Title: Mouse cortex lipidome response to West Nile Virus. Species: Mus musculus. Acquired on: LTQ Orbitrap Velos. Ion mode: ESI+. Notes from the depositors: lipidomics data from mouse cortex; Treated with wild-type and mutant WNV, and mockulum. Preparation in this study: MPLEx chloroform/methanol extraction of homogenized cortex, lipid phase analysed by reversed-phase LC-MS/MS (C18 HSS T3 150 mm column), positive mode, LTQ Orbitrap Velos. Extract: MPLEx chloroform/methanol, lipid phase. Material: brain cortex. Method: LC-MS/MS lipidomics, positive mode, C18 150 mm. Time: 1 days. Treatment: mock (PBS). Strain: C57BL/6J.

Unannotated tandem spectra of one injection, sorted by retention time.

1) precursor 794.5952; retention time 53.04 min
735.4978,42%
653.5595,7%
614.6876,4%
611.5729,10%
403.3040,3%
185.9553,11%
184.9979,22%
183.9760,100%

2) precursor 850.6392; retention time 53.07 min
850.6519,100%
832.5942,8%
831.6978,8%
815.6982,4%
796.6108,4%
791.5925,8%
778.7891,6%
752.9596,16%
701.8206,8%
667.5726,15%
666.7503,11%
665.5397,34%
624.6399,8%
594.2671,3%
566.5139,7%
522.5251,10%
512.3992,4%
509.2186,5%
277.1172,4%
225.0031,3%
218.0103,6%
184.1251,3%

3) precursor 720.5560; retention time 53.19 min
702.5913,2%
579.6056,11%
363.4023,2%
186.0944,7%
185.0691,22%
183.9888,100%

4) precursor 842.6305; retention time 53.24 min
784.5236,5%
701.5247,6%
658.2607,3%
657.5657,100%
656.5613,16%
655.5410,12%

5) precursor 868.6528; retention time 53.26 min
859.6714,6%
851.7535,4%
850.6537,27%
825.5206,5%
810.5554,12%
809.6301,35%
792.9641,3%
790.4485,5%
770.5818,10%
767.7565,3%
763.7114,3%
727.5421,100%
726.5985,8%
725.8468,12%
701.5438,3%
685.6329,8%
683.4818,6%
662.9644,4%
611.5320,5%
598.5096,3%
532.5346,3%
339.2990,4%

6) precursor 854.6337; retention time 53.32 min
840.2670,26%
836.5127,31%
812.3496,43%
811.5778,32%
810.7961,36%
801.5122,5%
795.3541,100%
756.5812,42%
722.4906,11%
694.3668,42%
691.4689,15%
671.5341,25%
625.3209,6%
588.0552,34%
569.3748,11%
566.7563,17%
521.1798,5%
485.4291,15%
248.0335,12%
244.0212,7%
187.9210,10%
184.1482,7%

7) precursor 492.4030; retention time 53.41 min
474.5240,100%
458.2202,9%
446.4161,42%
438.4504,12%
352.3133,35%
254.0867,17%
126.0506,5%

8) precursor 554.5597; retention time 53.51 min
479.1158,91%
473.7020,11%
467.3823,10%
461.1076,27%
427.9720,12%
381.7214,10%
311.0828,21%
299.3048,14%
282.2787,100%
271.2714,12%
254.2478,91%
253.2626,25%
246.2249,9%
241.8257,12%
199.2190,11%
187.0522,14%
185.0459,10%
184.0686,11%
147.9485,10%
142.1398,9%
141.0093,12%
118.1235,10%

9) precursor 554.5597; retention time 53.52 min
537.6658,54%
536.3966,64%
522.0839,32%
509.4824,14%
499.3631,100%
498.3445,88%
497.1060,42%
461.1778,62%
336.1335,59%

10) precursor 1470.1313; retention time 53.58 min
186.0777,3%
185.0770,13%
184.0733,100%
124.9998,11%
98.9843,4%

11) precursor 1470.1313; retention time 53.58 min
1411.1050,2%
1410.1350,3%
919.6621,2%
918.6617,5%
917.6855,4%
750.6282,4%
749.6285,12%
748.6597,11%
737.5472,5%
736.4829,28%
735.6788,63%
734.9448,100%

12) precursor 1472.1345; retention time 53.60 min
186.0775,11%
185.0768,21%
184.0731,100%
124.9997,4%

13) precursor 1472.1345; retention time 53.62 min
1438.9287,2%
1422.0822,17%
1413.3440,19%
1412.2217,14%
943.0334,3%
921.7893,18%
919.8026,8%
859.7097,5%
751.6577,26%
750.6873,27%
749.7982,44%
748.7053,8%
738.5777,33%
737.6497,64%
736.7073,100%
735.7113,83%
734.5555,21%

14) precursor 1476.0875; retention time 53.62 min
1418.5580,3%
1020.3247,2%
925.7849,7%
917.8232,14%
907.7051,3%
899.7234,4%
866.6904,3%
858.7952,6%
827.7124,3%
757.6505,10%
756.9672,12%
748.9409,12%
747.0387,6%
743.6633,48%
742.6207,61%
739.8617,8%
737.5969,9%
735.6669,24%
734.6160,100%
478.3907,4%

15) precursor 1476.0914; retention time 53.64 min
1417.6758,6%
1417.0468,7%
925.6578,4%
917.5858,3%
867.4316,3%
866.7930,5%
858.5490,4%
758.4404,5%
756.7302,19%
753.6489,6%
752.7979,3%
751.7122,5%
748.5691,15%
743.4089,10%
742.5647,100%
740.5675,11%
739.6079,17%
738.6996,13%
737.6191,4%
736.6465,7%
734.5127,92%
502.2771,3%

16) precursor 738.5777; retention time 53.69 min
187.0808,11%
186.0775,45%
185.0768,44%
184.0731,100%
124.9997,4%

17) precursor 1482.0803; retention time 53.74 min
1458.9319,31%
1199.3726,3%
1115.5233,5%
986.9829,6%
929.8868,3%
918.3744,5%
865.3838,3%
750.7076,7%
749.7213,11%
748.8672,38%
747.5428,10%
746.6759,15%
745.6094,2%
738.5515,4%
736.7366,6%
735.5989,100%
734.5323,91%

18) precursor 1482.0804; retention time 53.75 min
1469.3032,6%
1468.5116,5%
1432.7374,5%
1420.8333,4%
1214.6167,4%
1115.2146,38%
1114.0253,26%
1015.7183,3%
986.3861,6%
985.7820,7%
918.8900,3%
893.5411,3%
749.5295,7%
748.6671,20%
747.6310,23%
746.7051,18%
745.8596,11%
736.5851,14%
735.7360,36%
734.6476,100%
730.7063,3%
568.1565,4%

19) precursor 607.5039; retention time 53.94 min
589.4547,15%
463.4009,3%
453.5516,3%
435.3674,4%
397.3665,3%
327.2266,5%
309.2346,4%
305.2354,3%
291.0762,6%
279.1801,100%
277.1445,4%
267.2576,3%
225.2308,5%
199.0597,3%
191.1055,3%
183.2116,5%
171.0918,3%
169.2135,3%
157.1003,3%
149.0415,3%
145.0354,3%
143.0313,4%

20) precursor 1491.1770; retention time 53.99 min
1462.2515,2%
944.7979,2%
943.7540,100%
774.6191,7%
761.5730,8%
760.5760,74%
756.7366,3%
755.7354,2%
745.6890,4%
731.6466,60%
713.9855,3%

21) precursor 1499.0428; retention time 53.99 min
1297.4738,3%
186.0773,11%
185.0768,19%
184.0730,100%
124.9997,10%
98.9842,4%

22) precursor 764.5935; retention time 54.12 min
187.0808,10%
186.0775,45%
185.0768,41%
184.0731,100%
124.9997,4%

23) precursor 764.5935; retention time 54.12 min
721.6189,3%
623.5933,16%
186.9685,14%
186.0287,52%
185.0173,44%
183.9987,100%

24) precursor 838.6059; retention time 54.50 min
697.5708,2%
654.8127,3%
653.6125,100%
652.9315,16%
651.5598,3%
627.5894,5%
523.4277,2%
186.0642,21%
185.0757,22%
183.9696,82%

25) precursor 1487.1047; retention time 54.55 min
1428.0109,13%
1322.5909,9%
1316.6183,7%
869.6644,3%
763.7745,16%
762.6277,100%
761.5918,59%
760.5071,16%
729.8123,3%

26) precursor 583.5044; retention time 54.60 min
525.2018,14%
507.5924,14%
493.6707,26%
492.5418,11%
491.6802,44%
372.0690,12%
299.3638,17%
287.2499,27%
285.3550,34%
279.3347,100%
261.2991,13%
247.2827,7%
243.1764,18%
199.2253,23%
154.8640,9%
144.9138,12%

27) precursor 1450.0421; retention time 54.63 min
1277.9669,4%
1051.9393,5%
948.8097,18%
947.8807,40%
946.8381,29%
913.8302,8%
872.9309,11%
726.6182,58%
725.5684,100%
724.4736,38%
634.7170,8%
584.7803,30%
473.4025,12%
365.2020,30%
364.3315,44%

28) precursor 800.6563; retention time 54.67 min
757.4958,3%
659.5278,4%
606.7252,2%
554.5406,2%
291.3056,2%
225.2426,2%
198.0883,46%
186.9257,2%
186.0774,8%
185.0766,17%
184.0729,100%
164.0064,2%
158.9741,2%
147.9517,2%
106.8774,2%

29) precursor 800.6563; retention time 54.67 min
783.2465,8%
782.6375,100%
757.5179,12%
741.4846,15%
713.2421,3%
677.5127,10%
676.5431,29%
620.6271,15%
412.3422,3%
198.0044,13%
183.9609,2%

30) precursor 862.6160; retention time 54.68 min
844.7119,9%
843.7827,3%
805.4449,4%
782.7676,10%
776.7844,5%
775.6840,14%
764.4524,4%
677.7069,13%
656.4794,3%
655.5571,15%
651.5580,8%
620.7256,3%
602.5872,3%
569.7874,5%
552.5382,10%
551.3895,9%
534.3729,7%
443.2358,5%
207.7878,6%
186.1340,7%
185.1021,22%
183.9443,100%

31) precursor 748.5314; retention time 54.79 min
729.6310,2%
705.5276,35%
704.5522,100%
703.5912,13%
626.5765,3%
625.6268,30%
624.5479,6%
623.5903,4%
607.4172,5%
606.5243,23%
603.7594,3%
483.2563,3%
482.3539,11%
481.2878,4%
464.4362,7%
463.2371,3%
387.3123,4%
386.2855,15%
385.3122,5%
364.3270,5%
184.0629,22%

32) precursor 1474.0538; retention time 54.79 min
1456.0815,28%
1438.2671,8%
1134.2899,2%
946.9252,3%
921.5010,15%
750.5078,100%
738.6964,32%
737.7884,9%
733.0471,6%
724.6741,15%
713.5857,14%
623.3783,4%
583.4945,5%
484.5203,15%
390.2975,21%
364.2042,11%

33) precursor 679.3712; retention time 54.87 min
581.3400,25%
494.5321,18%
369.3425,34%
342.0312,16%
341.2878,100%
229.2651,19%
187.0802,11%
155.1185,5%

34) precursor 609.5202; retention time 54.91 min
591.7527,62%
581.6279,17%
551.6418,15%
535.5397,38%
517.6158,21%
507.7694,11%
489.5750,11%
351.4343,18%
311.2065,17%
305.3237,100%
293.2805,10%
287.2994,30%
285.1786,59%
279.3006,38%
269.2405,24%
255.1866,12%
225.2170,15%
203.0708,12%
201.1019,13%
169.0828,36%
151.1335,30%
135.0891,12%

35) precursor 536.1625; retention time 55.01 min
415.0364,33%
359.0284,15%
355.0699,3%
344.9765,32%
341.0177,10%
326.9655,9%
299.0616,100%
281.0511,81%
239.0951,6%
225.0429,6%
223.0635,10%
221.0844,14%
167.0554,14%
149.0448,68%
147.0656,5%

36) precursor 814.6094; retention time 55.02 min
187.0808,8%
186.0774,39%
185.0768,38%
184.0731,100%
127.0040,3%
124.9996,8%

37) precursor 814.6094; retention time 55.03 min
771.6788,8%
673.6467,3%
629.6486,4%
529.3741,4%
527.4468,4%
187.0776,9%
186.0660,38%
184.9994,35%
184.0117,100%

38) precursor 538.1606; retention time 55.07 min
417.0341,50%
416.0350,9%
415.0349,8%
361.0253,17%
359.0279,8%
346.9734,39%
345.9760,11%
344.9758,15%
343.0144,13%
328.9630,9%
301.0584,84%
300.0620,38%
299.0612,79%
283.0479,72%
282.0511,30%
281.0507,65%
223.0651,12%
221.0840,15%
167.0552,19%
151.0414,29%
150.0433,13%
149.0447,100%

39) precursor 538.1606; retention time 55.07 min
521.0440,100%
505.2251,34%
480.7436,3%
340.9484,6%
297.0792,2%
283.1299,12%
282.1081,4%
281.2624,18%

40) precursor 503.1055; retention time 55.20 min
415.0364,23%
359.0286,16%
344.9758,39%
341.0170,12%
326.9658,9%
299.0612,59%
281.0508,55%
239.0943,9%
221.0839,21%
194.0628,2%
167.0551,19%
149.0447,100%
147.0653,6%
127.9555,2%

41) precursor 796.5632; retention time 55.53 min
778.3594,3%
737.6770,6%
681.0433,4%
655.6849,100%
654.7023,17%
653.6831,29%
652.7118,2%
651.4862,9%
634.6310,3%
627.5641,11%
184.1714,7%

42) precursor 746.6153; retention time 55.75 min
728.7506,27%
703.5839,6%
649.6395,10%
605.5613,100%
604.8187,18%
603.0515,5%
577.5026,25%
185.0656,8%
184.1406,51%

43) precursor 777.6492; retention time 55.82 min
760.8113,6%
638.6077,5%
637.6218,100%
616.7210,8%
600.5491,3%
598.7686,11%
551.0858,3%
523.3333,2%
440.2450,4%
438.4981,4%
416.3481,3%
415.4108,4%
409.2757,3%
391.3509,9%
367.3049,2%
366.3483,5%
365.2005,11%
364.2921,9%
187.0491,3%
186.0344,3%
185.0502,12%
183.9792,73%

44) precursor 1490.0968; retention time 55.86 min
746.5535,34%
745.5875,68%
744.5771,45%
743.6046,2%
605.5260,44%
604.5485,100%
603.5597,71%

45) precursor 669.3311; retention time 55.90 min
652.2224,100%
650.6454,5%
340.0539,30%
295.2331,76%
277.3299,7%

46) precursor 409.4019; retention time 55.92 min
356.4100,15%
355.3402,100%
337.3720,3%
335.3850,12%
317.3690,8%
237.2627,2%
223.2598,2%
163.1904,3%

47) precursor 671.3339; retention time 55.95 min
654.1718,100%
342.0242,15%
340.0706,12%
297.3235,21%
296.2751,18%
295.2702,47%
277.1907,3%

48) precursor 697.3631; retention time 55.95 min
680.4457,65%
679.6008,26%
678.5538,28%
654.8584,23%
652.7717,25%
634.0145,21%
617.5080,10%
599.5580,71%
577.6124,100%
573.6161,36%
551.6772,23%
535.6336,39%
523.8914,70%
494.7556,21%
441.3354,14%
439.4985,17%
405.3977,20%
354.3528,11%
313.2417,15%
310.3738,27%
305.2727,13%
269.1285,6%

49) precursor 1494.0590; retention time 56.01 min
1436.2207,2%
1435.2079,4%
958.5496,3%
957.6294,10%
903.6829,3%
789.6213,5%
788.5970,13%
775.6111,22%
774.5883,71%
735.5922,3%
734.5317,10%
721.5515,29%
720.5751,100%

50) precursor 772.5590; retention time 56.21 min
772.5671,61%
729.5890,8%
674.6328,72%
631.5447,100%
629.9357,15%
586.1750,6%

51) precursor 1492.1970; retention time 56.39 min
1435.2181,2%
1434.2047,4%
931.6532,2%
930.6840,10%
929.6820,7%
762.6194,4%
761.6489,16%
760.6643,14%
748.6139,23%
747.6302,100%
746.6705,92%

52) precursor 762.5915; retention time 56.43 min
743.8755,3%
718.3926,3%
707.4629,3%
622.4415,3%
608.2520,5%
600.6972,18%
582.7251,25%
566.3552,4%
565.6277,2%
553.6932,2%
548.5330,4%
538.1885,5%
524.2822,3%
510.1364,4%
496.2665,5%
479.1381,4%
405.3891,9%
343.2867,3%
340.1038,6%
264.2337,4%
184.9673,15%
183.9673,100%

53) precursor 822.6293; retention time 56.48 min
805.6260,3%
804.8627,7%
778.5348,2%
763.5815,51%
681.7487,5%
660.6412,29%
644.7429,4%
642.7266,40%
639.5939,10%
630.5616,3%
520.3206,2%
492.5320,2%
462.5423,2%
262.1929,3%
186.0417,6%
185.0448,13%
183.9974,100%

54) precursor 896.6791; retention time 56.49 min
877.7202,13%
854.3420,49%
852.2516,40%
847.9333,27%
841.3323,100%
837.4438,18%
798.9161,48%
755.8788,29%
734.5836,27%
711.3760,36%
612.3648,40%
587.7437,28%
578.6652,59%
518.4407,27%
365.3495,69%
332.9926,15%
242.0188,29%

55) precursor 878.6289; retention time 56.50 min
860.8212,100%
856.3855,32%
835.8979,16%
835.2377,33%
819.5621,34%
791.9163,23%
754.6809,21%
737.5806,60%
705.3057,13%
694.3860,57%
644.8325,21%
639.8635,39%
637.9373,65%
595.2427,11%
592.1147,23%
368.3274,27%
313.1196,17%

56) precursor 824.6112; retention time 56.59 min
807.7269,5%
781.3928,16%
765.7938,9%
726.4659,2%
717.1333,3%
662.6571,7%
660.7174,2%
648.7997,3%
646.6801,2%
645.9218,5%
644.6754,14%
643.6458,3%
641.5428,3%
526.2922,3%
482.2735,2%
404.3027,3%
400.3999,3%
285.1769,3%
184.1163,100%

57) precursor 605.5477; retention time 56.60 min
605.5540,100%
549.4883,3%
531.5391,8%
341.2861,1%
325.2975,1%
323.2877,2%
321.2025,7%
267.1807,18%
266.1895,1%
265.1624,36%
249.3023,3%
248.2337,1%
247.1707,8%
223.2479,1%
179.1514,1%
165.0870,2%
163.1379,1%
153.0970,1%
151.1284,2%
149.1080,2%
137.0856,1%
134.9946,3%

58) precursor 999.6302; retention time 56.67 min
627.5340,7%
373.1070,100%
341.3043,6%
330.0652,68%
293.1411,3%
275.1304,3%
232.0883,8%
220.0883,10%

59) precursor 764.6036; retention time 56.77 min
186.0232,13%
185.0163,29%
184.0293,100%

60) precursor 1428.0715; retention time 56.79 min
1410.9163,8%
1409.7781,23%
1385.7401,3%
1120.5488,8%
974.8674,5%
778.2432,8%
752.6281,100%
676.7126,9%
535.4479,6%
512.5175,13%
389.3450,11%
364.3723,36%

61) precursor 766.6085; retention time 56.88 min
187.0808,10%
186.0775,46%
185.0768,43%
184.0731,100%
124.9996,3%

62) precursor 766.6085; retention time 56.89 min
670.1101,3%
668.6866,3%
625.6102,11%
526.3759,3%
186.9659,8%
185.9742,31%
185.0051,40%
183.9499,100%
166.9382,3%

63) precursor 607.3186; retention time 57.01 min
607.3209,100%
551.2596,4%
495.1956,7%
494.1927,3%
439.1335,3%
345.0903,4%
344.0894,5%
343.0847,3%
337.1829,5%
336.1788,5%
335.1763,4%
299.1296,5%
298.1278,8%
297.1237,6%
281.1198,22%
280.1175,44%
279.1139,31%
242.0654,3%
241.0612,4%
225.0538,2%
224.0551,7%
223.0513,7%
